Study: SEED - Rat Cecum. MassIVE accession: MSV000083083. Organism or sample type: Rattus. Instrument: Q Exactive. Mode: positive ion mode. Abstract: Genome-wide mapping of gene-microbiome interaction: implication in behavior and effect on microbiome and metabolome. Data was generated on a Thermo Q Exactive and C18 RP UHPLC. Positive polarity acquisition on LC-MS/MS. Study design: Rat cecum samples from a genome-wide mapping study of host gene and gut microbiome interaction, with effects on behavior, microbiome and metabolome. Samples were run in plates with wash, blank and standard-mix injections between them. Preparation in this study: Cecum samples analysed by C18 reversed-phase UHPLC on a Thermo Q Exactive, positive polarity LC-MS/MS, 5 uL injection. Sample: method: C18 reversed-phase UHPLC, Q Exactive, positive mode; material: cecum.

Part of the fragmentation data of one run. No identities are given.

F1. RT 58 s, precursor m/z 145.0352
ABUNDANT	122.0191
LESS ABUNDANT	84.9597	97.0076	118.0649	121.9657
LOW ABUNDANCE	98.0601

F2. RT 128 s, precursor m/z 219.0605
ABUNDANT	219.0604
LESS ABUNDANT	62.9820	133.0235	149.0185
LOW ABUNDANCE	72.0523	77.0396	78.9480	109.0257	120.0807	141.0328

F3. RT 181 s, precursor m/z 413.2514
ABUNDANT	413.2509
LESS ABUNDANT	70.0654	72.0813	86.0968	93.8721	110.9833	125.1207	229.1549	247.0240

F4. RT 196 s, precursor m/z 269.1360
ABUNDANT	269.1353
LESS ABUNDANT	96.0590	142.0844	156.0780	200.0417

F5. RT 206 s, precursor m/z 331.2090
ABUNDANT	331.2072
LESS ABUNDANT	72.0808	86.0962	121.0359	147.0495	186.0524	295.0963
LOW ABUNDANCE	64.9660

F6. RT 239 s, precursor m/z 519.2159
ABUNDANT	87.9770	271.1026	293.0843	311.0949
LESS ABUNDANT	62.9821	152.9649	272.1064	294.0886	312.0990

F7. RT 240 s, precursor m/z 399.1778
ABUNDANT	82.9450	399.1739
LESS ABUNDANT	60.9944	64.9778	80.9481	90.9766	144.1816	163.1396	239.9500	260.0007

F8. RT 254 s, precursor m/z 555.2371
ABUNDANT	105.0034	286.0995	311.0945
LESS ABUNDANT	62.9821	87.9771	127.9692	144.9958	187.0176	289.1137	329.1058
LOW ABUNDANCE	312.0989

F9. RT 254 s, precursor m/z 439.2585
ABUNDANT	232.1218	250.1322	275.1274	371.2583
LESS ABUNDANT	214.1113	257.1177	353.2483	372.2628	389.2681
LOW ABUNDANCE	59.0497	131.0711	293.1399

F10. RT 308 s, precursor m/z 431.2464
ABUNDANT	413.2325	431.2409
LOW ABUNDANCE	71.9382	109.1028

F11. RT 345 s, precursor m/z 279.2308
ABUNDANT	67.0546	81.0700	93.0702	95.0855	109.1012	279.2340
LESS ABUNDANT	79.0547	97.0647	107.0856	121.1016	123.1169	135.1171	147.1176	261.2224

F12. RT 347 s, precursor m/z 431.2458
ABUNDANT	413.2352	431.2473
LESS ABUNDANT	56.6245	61.0321	69.6711	87.3982	98.5109	116.8204	191.4430

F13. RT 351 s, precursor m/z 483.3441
ABUNDANT	483.3444
LESS ABUNDANT	184.0730
LOW ABUNDANCE	58.9943

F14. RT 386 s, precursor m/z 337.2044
ABUNDANT	337.2047
LESS ABUNDANT	319.1944
LOW ABUNDANCE	56.9652	65.0227	67.9465

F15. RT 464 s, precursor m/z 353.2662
ABUNDANT	353.2668
LESS ABUNDANT	80.9478	90.9767	95.0155
LOW ABUNDANCE	281.8151	322.3341

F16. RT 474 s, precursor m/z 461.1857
ABUNDANT	325.2111
LESS ABUNDANT	80.9480	90.9766	326.2142

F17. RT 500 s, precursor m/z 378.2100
ABUNDANT	335.1664	337.1819	355.1938
LESS ABUNDANT	184.8890	255.0693	333.1520	338.1878	356.1989
LOW ABUNDANCE	72.9370	104.9182	257.0826	336.1716

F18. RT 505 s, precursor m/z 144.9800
ABUNDANT	121.9660
LESS ABUNDANT	62.9294	103.9555

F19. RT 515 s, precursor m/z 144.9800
ABUNDANT	121.9660
LESS ABUNDANT	62.9294	103.9554
LOW ABUNDANCE	144.9820

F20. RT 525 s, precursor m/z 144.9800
ABUNDANT	121.9660
LESS ABUNDANT	62.9294	103.9555
LOW ABUNDANCE	144.9820

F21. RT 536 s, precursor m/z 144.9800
ABUNDANT	121.9660
LESS ABUNDANT	62.9294	103.9555
LOW ABUNDANCE	144.9821

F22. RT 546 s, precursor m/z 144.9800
ABUNDANT	121.9660
LESS ABUNDANT	62.9294	103.9554
LOW ABUNDANCE	144.9820

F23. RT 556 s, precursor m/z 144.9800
ABUNDANT	121.9660
LESS ABUNDANT	62.9294	103.9555
LOW ABUNDANCE	144.9820

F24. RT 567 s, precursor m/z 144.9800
ABUNDANT	121.9661
LESS ABUNDANT	62.9294	103.9555

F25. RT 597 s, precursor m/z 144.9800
ABUNDANT	121.9661
LESS ABUNDANT	62.9294	103.9555
LOW ABUNDANCE	120.9652	144.9821

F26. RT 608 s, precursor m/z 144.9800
ABUNDANT	121.9661
LESS ABUNDANT	62.9294	103.9555

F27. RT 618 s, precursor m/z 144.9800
ABUNDANT	121.9661
LESS ABUNDANT	62.9294	103.9555
LOW ABUNDANCE	144.9821

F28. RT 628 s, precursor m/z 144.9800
ABUNDANT	121.9661
LESS ABUNDANT	62.9294	103.9555
LOW ABUNDANCE	144.9820

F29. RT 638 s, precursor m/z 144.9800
ABUNDANT	121.9661
LESS ABUNDANT	62.9294	103.9555
LOW ABUNDANCE	144.9821

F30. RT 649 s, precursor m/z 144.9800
ABUNDANT	121.9661
LESS ABUNDANT	62.9294	103.9555
LOW ABUNDANCE	144.9821

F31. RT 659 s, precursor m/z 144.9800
ABUNDANT	121.9660
LESS ABUNDANT	62.9294	103.9555

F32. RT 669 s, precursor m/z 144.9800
ABUNDANT	121.9660
LESS ABUNDANT	62.9294	103.9555

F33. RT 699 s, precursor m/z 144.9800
ABUNDANT	121.9660
LESS ABUNDANT	62.9294	103.9555
LOW ABUNDANCE	144.9820

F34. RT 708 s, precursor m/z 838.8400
ABUNDANT	90.9766	158.9639	226.9514
LESS ABUNDANT	362.9274	430.9133
LOW ABUNDANCE	294.9390

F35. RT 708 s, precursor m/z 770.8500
ABUNDANT	90.9766	158.9639	226.9513
LESS ABUNDANT	362.9263
LOW ABUNDANCE	430.9128

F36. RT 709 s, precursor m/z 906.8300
ABUNDANT	90.9766	158.9639	226.9512
LESS ABUNDANT	362.9266	430.9104
LOW ABUNDANCE	65.0342	85.8776	115.9521	355.9146	666.3755

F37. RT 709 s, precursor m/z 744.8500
ABUNDANT	64.9776	200.9520
LESS ABUNDANT	336.9258
LOW ABUNDANCE	59.0487	90.9767	187.8360	351.6533	737.8667
